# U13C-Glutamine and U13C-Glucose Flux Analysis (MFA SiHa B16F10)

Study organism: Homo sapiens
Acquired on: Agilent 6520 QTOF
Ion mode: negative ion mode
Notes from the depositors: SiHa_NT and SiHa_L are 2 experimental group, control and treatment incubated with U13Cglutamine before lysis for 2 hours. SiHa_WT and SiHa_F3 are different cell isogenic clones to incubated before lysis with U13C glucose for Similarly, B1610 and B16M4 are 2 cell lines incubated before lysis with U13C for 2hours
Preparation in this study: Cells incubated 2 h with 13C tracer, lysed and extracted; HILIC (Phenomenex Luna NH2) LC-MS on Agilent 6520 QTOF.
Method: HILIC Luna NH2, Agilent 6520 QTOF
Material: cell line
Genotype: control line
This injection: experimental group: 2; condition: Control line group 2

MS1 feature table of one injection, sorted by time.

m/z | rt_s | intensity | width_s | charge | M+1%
966.991 | 654 | 1.6e3 | 12 | - | -
650.893 | 654 | 1.5e3 | 16 | - | -
148.052 | 654 | 1.2e3 | 16 | - | -
338.046 | 654 | 1.1e3 | 12 | - | -
584.931 | 654 | 1.1e3 | 12 | - | -
814.886 | 655 | 1.7e3 | 4 | - | -
762.939 | 655 | 1.5e3 | 5 | - | -
447.274 | 655 | 1.4e3 | 11 | - | -
664.883 | 655 | 1.2e3 | 12 | - | -
504.052 | 655 | 1.2e3 | 21 | - | -
810.835 | 655 | 1.2e3 | 12 | - | -
850.884 | 656 | 1.8e3 | 15 | - | -
982.985 | 656 | 1.5e3 | 8 | - | -
610.958 | 656 | 1.4e3 | 13 | - | -
880.018 | 656 | 1.2e3 | 25 | - | -
406.162 | 657 | 2.4e3 | 40 | - | -
185.025 | 657 | 1.7e3 | 10 | - | -
275.107 | 657 | 1.7e3 | 58 | - | -
494.297 | 657 | 1.5e3 | 13 | - | -
418.910 | 657 | 1.4e3 | 16 | - | -
234.082 | 657 | 1.3e3 | 18 | - | -
336.962 | 657 | 1.3e3 | 46 | - | -
634.936 | 657 | 1.3e3 | 21 | - | -
735.381 | 657 | 1.1e3 | 12 | - | -
732.889 | 658 | 1.9e3 | 24 | - | -
211.070 | 658 | 1.9e3 | 17 | - | -
798.922 | 658 | 1.6e3 | 10 | - | -
932.875 | 658 | 1.6e3 | 16 | - | -
466.179 | 658 | 1.5e3 | 62 | - | -
704.871 | 658 | 1.3e3 | 11 | - | -
489.284 | 658 | 1.2e3 | 11 | - | -
742.863 | 658 | 1.2e3 | 11 | - | -
339.159 | 658 | 1.2e3 | 16 | - | -
477.286 | 658 | 1.2e3 | 25 | - | -
504.056 | 658 | 1.1e3 | 28 | - | -
306.146 | 658 | 1.1e3 | 23 | - | -
289.061 | 659 | 2.1e3 | 37 | - | -
157.123 | 659 | 1.5e3 | 84 | - | -
286.103 | 659 | 1.5e3 | 20 | - | -
339.050 | 659 | 1.5e3 | 24 | - | -
489.289 | 659 | 1.4e3 | 10 | - | -
94.981 | 659 | 1.4e3 | 33 | - | -
688.904 | 659 | 1.4e3 | 8 | - | -
353.141 | 659 | 1.2e3 | 17 | - | -
277.122 | 660 | 2.2e3 | 47 | - | -
610.970 | 660 | 1.8e3 | 14 | - | -
650.896 | 660 | 1.4e3 | 17 | - | -
600.952 | 660 | 1.4e3 | 19 | - | -
958.923 | 660 | 1.2e3 | 6 | - | -
462.931 | 660 | 1.2e3 | 37 | - | -
898.863 | 660 | 1.2e3 | 11 | - | -
202.054 | 661 | 1.9e3 | 73 | - | -
872.910 | 661 | 1.6e3 | 12 | - | -
259.111 | 661 | 1.4e3 | 31 | - | -
475.294 | 661 | 1.2e3 | 13 | - | -
411.989 | 662 | 2.3e3 | 20 | - | -
484.988 | 662 | 2.0e3 | 23 | - | -
605.950 | 662 | 1.3e3 | 22 | - | -
664.893 | 662 | 1.3e3 | 32 | - | -
880.918 | 662 | 1.3e3 | 5 | - | -
999.904 | 662 | 1.2e3 | 11 | - | -
628.903 | 663 | 1.9e3 | 27 | - | -
270.101 | 663 | 1.5e3 | 27 | - | -
228.050 | 663 | 1.5e3 | 11 | - | -
587.995 | 663 | 1.2e3 | 11 | - | -
361.186 | 664 | 1.4e3 | 12 | - | -
854.950 | 664 | 1.3e3 | 14 | - | -
746.882 | 664 | 1.2e3 | 11 | - | -
828.888 | 664 | 1.2e3 | 6 | - | -
693.945 | 664 | 1.1e3 | 10 | - | -
1120.887 | 664 | 1.1e3 | 5 | - | -
146.030 | 665 | 3.2e3 | 52 | - | -
307.027 | 665 | 2.3e3 | 26 | - | -
790.914 | 665 | 1.9e3 | 5 | - | -
770.881 | 665 | 1.6e3 | 18 | - | -
172.024 | 665 | 1.4e3 | 28 | - | -
812.894 | 665 | 1.2e3 | 26 | - | -
942.884 | 665 | 1.2e3 | 13 | - | -
630.940 | 666 | 1.9e3 | 7 | - | -
850.903 | 666 | 1.9e3 | 38 | - | -
898.878 | 666 | 1.6e3 | 12 | - | -
389.308 | 666 | 1.4e3 | 73 | - | -
652.910 | 666 | 1.2e3 | 19 | - | -
200.054 | 667 | 1.9e3 | 45 | - | -
272.101 | 667 | 1.7e3 | 29 | - | -
610.960 | 667 | 1.6e3 | 6 | - | -
635.036 | 667 | 1.5e3 | 25 | - | -
423.994 | 667 | 1.2e3 | 14 | - | -
209.068 | 667 | 1.2e3 | 31 | - | -
527.993 | 667 | 1.1e3 | 8 | - | -
956.933 | 668 | 3.5e3 | 51 | - | -
642.975 | 668 | 3.1e3 | 12 | - | -
599.235 | 668 | 2.0e3 | 75 | - | -
790.923 | 668 | 1.9e3 | 30 | - | -
456.019 | 668 | 1.7e3 | 53 | - | -
932.893 | 668 | 1.6e3 | 10 | - | -
691.984 | 668 | 1.5e3 | 14 | - | -
836.896 | 668 | 1.3e3 | 13 | - | -
681.937 | 668 | 1.2e3 | 13 | - | -
892.836 | 668 | 1.1e3 | 13 | - | -
705.975 | 669 | 1.5e3 | 13 | - | -
711.903 | 669 | 1.4e3 | 32 | - | -
870.859 | 669 | 1.3e3 | 11 | - | -
669.984 | 669 | 1.3e3 | 11 | - | -
626.925 | 670 | 2.5e3 | 50 | 1 | 40
208.071 | 670 | 2.5e3 | 71 | - | -
732.896 | 670 | 2.1e3 | 66 | 1 | 56
821.998 | 670 | 1.9e3 | 31 | - | -
528.978 | 670 | 1.8e3 | 40 | - | -
704.879 | 670 | 1.5e3 | 17 | - | -
392.287 | 670 | 1.5e3 | 33 | - | -
775.948 | 670 | 1.4e3 | 16 | - | -
748.934 | 670 | 1.3e3 | 6 | - | -
952.863 | 670 | 1.3e3 | 11 | - | -
865.021 | 670 | 1.2e3 | 6 | - | -
463.276 | 670 | 1.2e3 | 20 | - | -
676.953 | 670 | 1.2e3 | 29 | - | -
1120.902 | 671 | 1.6e3 | 49 | - | -
750.965 | 671 | 1.4e3 | 18 | - | -
765.921 | 671 | 1.2e3 | 10 | - | -
808.864 | 671 | 1.2e3 | 29 | - | -
815.901 | 671 | 1.2e3 | 22 | - | -
884.925 | 671 | 1.1e3 | 18 | - | -
710.900 | 672 | 2.9e3 | 30 | - | -
716.930 | 672 | 2.1e3 | 38 | 1 | 52
984.994 | 672 | 2.1e3 | 16 | - | -
712.939 | 672 | 1.7e3 | 49 | - | -
566.987 | 672 | 1.5e3 | 18 | - | -
720.926 | 672 | 1.2e3 | 13 | - | -
860.934 | 673 | 1.6e3 | 7 | - | -
548.952 | 673 | 1.4e3 | 25 | - | -
752.896 | 673 | 1.3e3 | 15 | - | -
734.909 | 673 | 1.3e3 | 10 | - | -
746.889 | 673 | 1.2e3 | 7 | - | -
651.907 | 673 | 1.2e3 | 11 | - | -
553.036 | 674 | 2.8e3 | 61 | - | -
478.977 | 674 | 2.3e3 | 6 | - | -
672.951 | 674 | 1.7e3 | 29 | - | -
171.028 | 674 | 1.7e3 | 33 | - | -
258.049 | 674 | 1.6e3 | 6 | - | -
423.996 | 674 | 1.1e3 | 32 | - | -
772.975 | 675 | 2.9e3 | 58 | - | -
708.907 | 675 | 2.0e3 | 27 | - | -
783.008 | 675 | 1.8e3 | 12 | - | -
798.927 | 675 | 1.8e3 | 55 | - | -
857.958 | 675 | 1.7e3 | 54 | - | -
263.104 | 675 | 1.7e3 | 29 | - | -
1001.897 | 675 | 1.6e3 | 31 | - | -
793.907 | 675 | 1.6e3 | 19 | - | -
346.021 | 676 | 3.1e3 | 81 | - | -
724.970 | 676 | 3.1e3 | 73 | - | -
402.992 | 676 | 1.8e3 | 47 | - | -
932.887 | 676 | 1.7e3 | 40 | - | -
736.922 | 676 | 1.4e3 | 43 | - | -
880.019 | 676 | 1.4e3 | 13 | - | -
816.898 | 676 | 1.3e3 | 21 | - | -
830.913 | 676 | 1.1e3 | 16 | - | -
471.034 | 677 | 3.1e3 | 65 | - | -
798.031 | 677 | 2.0e3 | 27 | 1 | 43
880.933 | 677 | 1.4e3 | 25 | - | -
775.944 | 677 | 1.3e3 | 6 | - | -
746.877 | 677 | 1.2e3 | 7 | - | -
768.933 | 678 | 2.8e3 | 54 | - | -
99.007 | 678 | 1.9e3 | 76 | - | -
650.907 | 678 | 1.8e3 | 10 | - | -
702.021 | 678 | 1.6e3 | 33 | - | -
730.912 | 678 | 1.6e3 | 36 | - | -
960.984 | 678 | 1.3e3 | 23 | - | -
489.301 | 678 | 1.2e3 | 6 | - | -
900.912 | 678 | 1.2e3 | 25 | - | -
686.944 | 679 | 3.7e3 | 82 | - | -
1038.905 | 679 | 2.4e3 | 69 | - | -
216.019 | 679 | 1.2e3 | 13 | - | -
1020.965 | 680 | 2.0e3 | 29 | - | -
880.027 | 680 | 1.4e3 | 5 | - | -
868.892 | 680 | 1.3e3 | 19 | - | -
1014.871 | 680 | 1.2e3 | 25 | - | -
1066.979 | 680 | 1.2e3 | 6 | - | -
314.964 | 680 | 1.2e3 | 11 | - | -
307.028 | 681 | 2.5e3 | 46 | - | -
635.037 | 681 | 2.2e3 | 18 | - | -
926.957 | 681 | 1.9e3 | 68 | - | -
954.914 | 681 | 1.7e3 | 28 | - | -
272.104 | 681 | 1.6e3 | 41 | - | -
754.936 | 681 | 1.4e3 | 20 | - | -
876.905 | 681 | 1.4e3 | 43 | - | -
587.998 | 681 | 1.3e3 | 13 | - | -
938.966 | 682 | 3.1e3 | 67 | - | -
806.977 | 682 | 2.7e3 | 66 | - | -
510.025 | 682 | 2.2e3 | 76 | - | -
936.955 | 682 | 1.3e3 | 20 | - | -
879.025 | 683 | 2.9e3 | 35 | - | -
850.913 | 683 | 1.9e3 | 33 | - | -
896.888 | 683 | 1.9e3 | 78 | - | -
794.913 | 683 | 1.6e3 | 16 | - | -
681.952 | 683 | 1.5e3 | 7 | - | -
786.882 | 683 | 1.5e3 | 23 | 1 | 53
697.977 | 683 | 1.3e3 | 16 | - | -
760.939 | 683 | 1.1e3 | 28 | - | -
630.951 | 684 | 2.0e3 | 91 | - | -
406.158 | 684 | 1.9e3 | 19 | - | -
620.021 | 684 | 1.5e3 | 58 | - | -
463.111 | 684 | 1.5e3 | 22 | - | -
235.111 | 684 | 1.4e3 | 41 | - | -
982.969 | 684 | 1.3e3 | 16 | - | -
1036.917 | 684 | 1.3e3 | 11 | - | -
844.958 | 685 | 2.7e3 | 71 | - | -
610.963 | 685 | 2.0e3 | 62 | - | -
717.033 | 685 | 1.8e3 | 44 | - | -
872.923 | 685 | 1.8e3 | 25 | - | -
802.937 | 685 | 1.6e3 | 27 | - | -
816.905 | 685 | 1.5e3 | 17 | - | -
650.896 | 685 | 1.4e3 | 8 | - | -
750.979 | 685 | 1.4e3 | 12 | - | -
754.925 | 685 | 1.4e3 | 33 | - | -
198.968 | 685 | 1.3e3 | 7 | - | -
669.992 | 685 | 1.2e3 | 5 | - | -
978.884 | 685 | 1.1e3 | 33 | - | -
856.965 | 686 | 3.7e3 | 77 | - | -
854.975 | 686 | 2.2e3 | 17 | - | -
875.898 | 686 | 1.6e3 | 77 | - | -
999.909 | 686 | 1.3e3 | 17 | - | -
870.887 | 686 | 1.2e3 | 7 | - | -
934.875 | 686 | 1.1e3 | 16 | - | -
402.087 | 687 | 2.0e3 | 13 | - | -
860.936 | 687 | 1.5e3 | 12 | - | -
493.311 | 687 | 1.4e3 | 17 | - | -
858.926 | 687 | 1.4e3 | 25 | - | -
778.977 | 688 | 3.0e3 | 57 | - | -
692.961 | 688 | 2.8e3 | 56 | - | -
812.910 | 688 | 1.6e3 | 23 | - | -
238.081 | 688 | 1.6e3 | 24 | - | -
790.118 | 688 | 1.5e3 | 20 | - | -
183.006 | 688 | 1.4e3 | 64 | - | -
258.051 | 688 | 1.4e3 | 32 | - | -
528.973 | 688 | 1.4e3 | 30 | - | -
898.881 | 688 | 1.4e3 | 31 | - | -
544.111 | 689 | 3.6e3 | 26 | - | -
209.005 | 689 | 2.9e3 | 57 | - | -
402.091 | 689 | 2.2e3 | 19 | - | -
320.085 | 689 | 2.2e3 | 27 | - | -
484.089 | 689 | 2.2e3 | 30 | - | -
984.990 | 689 | 2.1e3 | 25 | - | -
852.884 | 689 | 1.8e3 | 47 | - | -
708.116 | 689 | 1.7e3 | 19 | - | -
770.888 | 689 | 1.7e3 | 64 | - | -
794.909 | 689 | 1.5e3 | 16 | - | -
966.965 | 689 | 1.4e3 | 14 | - | -
958.921 | 689 | 1.4e3 | 25 | - | -
1066.989 | 689 | 1.4e3 | 7 | - | -
217.032 | 689 | 1.3e3 | 12 | - | -
888.953 | 689 | 1.2e3 | 27 | - | -
688.918 | 689 | 1.2e3 | 28 | - | -
783.015 | 690 | 2.1e3 | 20 | - | -
211.067 | 690 | 1.8e3 | 34 | - | -
538.020 | 690 | 1.7e3 | 58 | - | -
898.879 | 690 | 1.7e3 | 13 | - | -
1040.015 | 691 | 2.1e3 | 26 | - | -
798.021 | 691 | 1.8e3 | 25 | - | -
329.989 | 691 | 1.6e3 | 69 | - | -
691.978 | 691 | 1.5e3 | 29 | - | -
139.043 | 691 | 1.4e3 | 10 | - | -
381.108 | 691 | 1.4e3 | 27 | - | -
648.094 | 691 | 1.4e3 | 26 | - | -
920.865 | 691 | 1.2e3 | 18 | - | -
902.997 | 692 | 3.4e3 | 65 | - | -
560.976 | 692 | 3.1e3 | 88 | - | -
626.113 | 692 | 2.7e3 | 25 | - | -
258.986 | 692 | 2.4e3 | 71 | - | -
879.015 | 692 | 2.2e3 | 18 | - | -
566.092 | 692 | 2.0e3 | 27 | - | -
263.107 | 692 | 1.6e3 | 9 | - | -
449.279 | 692 | 1.6e3 | 15 | - | -
418.032 | 692 | 1.3e3 | 49 | - | -
846.889 | 692 | 1.3e3 | 17 | - | -
683.937 | 692 | 1.3e3 | 53 | - | -
518.962 | 692 | 1.2e3 | 28 | - | -
664.894 | 692 | 1.2e3 | 11 | - | -
461.286 | 692 | 1.2e3 | 47 | - | -
154.095 | 693 | 2.6e3 | 23 | - | -
717.041 | 693 | 1.8e3 | 20 | - | -
716.926 | 693 | 1.7e3 | 11 | - | -
339.159 | 693 | 1.5e3 | 42 | - | -
704.891 | 693 | 1.3e3 | 26 | - | -
952.866 | 693 | 1.3e3 | 26 | - | -
1036.904 | 693 | 1.3e3 | 17 | - | -
702.006 | 693 | 1.3e3 | 9 | - | -
523.950 | 693 | 1.2e3 | 27 | - | -
816.893 | 694 | 1.6e3 | 36 | - | -
868.877 | 694 | 1.4e3 | 80 | - | -
788.883 | 694 | 1.3e3 | 26 | - | -
605.958 | 694 | 1.3e3 | 35 | - | -
924.929 | 694 | 1.3e3 | 25 | - | -
1008.937 | 694 | 1.2e3 | 5 | - | -
642.972 | 695 | 3.2e3 | 82 | - | -
814.895 | 695 | 2.0e3 | 74 | - | -
484.996 | 695 | 1.6e3 | 69 | - | -
284.085 | 695 | 1.4e3 | 18 | - | -
1001.907 | 695 | 1.4e3 | 36 | - | -
880.010 | 695 | 1.4e3 | 20 | - | -
600.951 | 695 | 1.3e3 | 16 | - | -
880.917 | 695 | 1.3e3 | 11 | - | -
198.087 | 695 | 1.3e3 | 13 | - | -
456.013 | 695 | 1.2e3 | 12 | - | -
851.902 | 695 | 1.1e3 | 25 | - | -
860.946 | 696 | 1.6e3 | 12 | - | -
273.631 | 697 | 2.3e3 | 13 | - | -
708.114 | 697 | 1.7e3 | 18 | - | -
567.002 | 697 | 1.4e3 | 14 | - | -
353.141 | 697 | 1.4e3 | 24 | - | -
691.966 | 697 | 1.3e3 | 19 | - | -
746.885 | 697 | 1.3e3 | 14 | - | -
576.999 | 698 | 1.8e3 | 68 | - | -
750.968 | 698 | 1.4e3 | 14 | - | -
687.940 | 698 | 1.3e3 | 41 | - | -
870.881 | 698 | 1.3e3 | 10 | - | -
664.905 | 698 | 1.3e3 | 20 | - | -
666.925 | 698 | 1.2e3 | 12 | - | -
638.942 | 698 | 1.2e3 | 16 | - | -
506.000 | 699 | 1.9e3 | 70 | - | -
688.907 | 699 | 1.3e3 | 15 | - | -
681.943 | 699 | 1.3e3 | 25 | - | -
717.933 | 699 | 1.2e3 | 22 | - | -
762.956 | 700 | 3.0e3 | 89 | - | -
413.000 | 700 | 2.6e3 | 123 | - | -
790.913 | 700 | 1.7e3 | 39 | 1 | 52
786.885 | 700 | 1.5e3 | 18 | - | -
650.897 | 700 | 1.4e3 | 11 | - | -
764.919 | 700 | 1.4e3 | 19 | 1 | 66
884.927 | 700 | 1.2e3 | 23 | - | -
842.941 | 700 | 1.1e3 | 23 | - | -
220.065 | 701 | 1.8e3 | 43 | - | -
880.923 | 701 | 1.6e3 | 39 | - | -
730.906 | 701 | 1.5e3 | 18 | - | -
954.914 | 701 | 1.5e3 | 18 | - | -
261.129 | 701 | 1.3e3 | 15 | - | -
709.913 | 701 | 1.2e3 | 18 | - | -
828.873 | 701 | 1.1e3 | 23 | - | -
657.997 | 702 | 3.0e3 | 64 | - | -
1020.959 | 702 | 1.7e3 | 27 | - | -
872.910 | 702 | 1.4e3 | 31 | - | -
518.968 | 702 | 1.3e3 | 8 | - | -
330.999 | 703 | 2.4e3 | 78 | - | -
996.010 | 703 | 2.2e3 | 16 | - | -
283.266 | 703 | 1.6e3 | 30 | - | -
870.864 | 703 | 1.4e3 | 23 | - | -
466.955 | 703 | 1.2e3 | 42 | - | -
818.911 | 703 | 1.1e3 | 8 | - | -
234.081 | 704 | 1.8e3 | 42 | - | -
854.968 | 704 | 1.5e3 | 13 | - | -
495.003 | 705 | 2.6e3 | 66 | - | -
812.892 | 705 | 1.2e3 | 19 | - | -
503.295 | 705 | 1.2e3 | 10 | - | -
669.989 | 705 | 1.2e3 | 10 | - | -
406.246 | 705 | 1.1e3 | 4 | - | -
172.023 | 706 | 1.8e3 | 61 | - | -
402.997 | 706 | 1.6e3 | 26 | - | -
567.002 | 706 | 1.3e3 | 40 | - | -
748.911 | 706 | 1.2e3 | 24 | - | -
428.023 | 707 | 2.7e3 | 79 | - | -
793.903 | 707 | 1.7e3 | 53 | - | -
984.982 | 707 | 1.5e3 | 13 | - | -
420.237 | 707 | 1.3e3 | 12 | - | -
775.950 | 707 | 1.3e3 | 15 | - | -
94.982 | 707 | 1.2e3 | 27 | - | -
711.914 | 707 | 1.2e3 | 13 | - | -
942.888 | 707 | 1.1e3 | 8 | - | -
254.961 | 708 | 3.5e3 | 76 | - | -
704.885 | 708 | 1.7e3 | 20 | - | -
232.928 | 708 | 1.4e3 | 13 | - | -
446.974 | 708 | 1.2e3 | 17 | - | -
652.912 | 708 | 1.1e3 | 15 | - | -
680.954 | 709 | 3.5e3 | 110 | - | -
289.067 | 709 | 2.0e3 | 11 | - | -
306.148 | 709 | 1.6e3 | 22 | - | -
654.940 | 709 | 1.3e3 | 11 | - | -
495.296 | 709 | 1.2e3 | 27 | - | -
60.019 | 710 | 2.3e3 | 65 | - | -
449.282 | 710 | 1.8e3 | 21 | - | -
374.014 | 710 | 1.7e3 | 58 | - | -
852.887 | 710 | 1.7e3 | 23 | - | -
850.897 | 710 | 1.5e3 | 7 | - | -
423.995 | 710 | 1.2e3 | 10 | - | -
688.918 | 710 | 1.2e3 | 25 | - | -
692.956 | 711 | 2.6e3 | 44 | - | -
432.262 | 711 | 1.8e3 | 65 | - | -
272.101 | 711 | 1.7e3 | 12 | - | -
255.234 | 711 | 1.5e3 | 14 | - | -
736.925 | 711 | 1.2e3 | 9 | - | -
697.974 | 711 | 1.2e3 | 10 | - | -
192.070 | 712 | 3.5e3 | 64 | - | -
263.104 | 712 | 1.9e3 | 20 | - | -
503.304 | 712 | 1.2e3 | 6 | - | -
701.389 | 712 | 1.2e3 | 27 | - | -
465.271 | 712 | 1.2e3 | 6 | - | -
259.116 | 713 | 2.8e3 | 11 | - | -
291.101 | 713 | 2.6e3 | 64 | - | -
277.121 | 713 | 2.4e3 | 10 | - | -
778.967 | 713 | 2.1e3 | 9 | - | -
131.083 | 713 | 1.9e3 | 13 | - | -
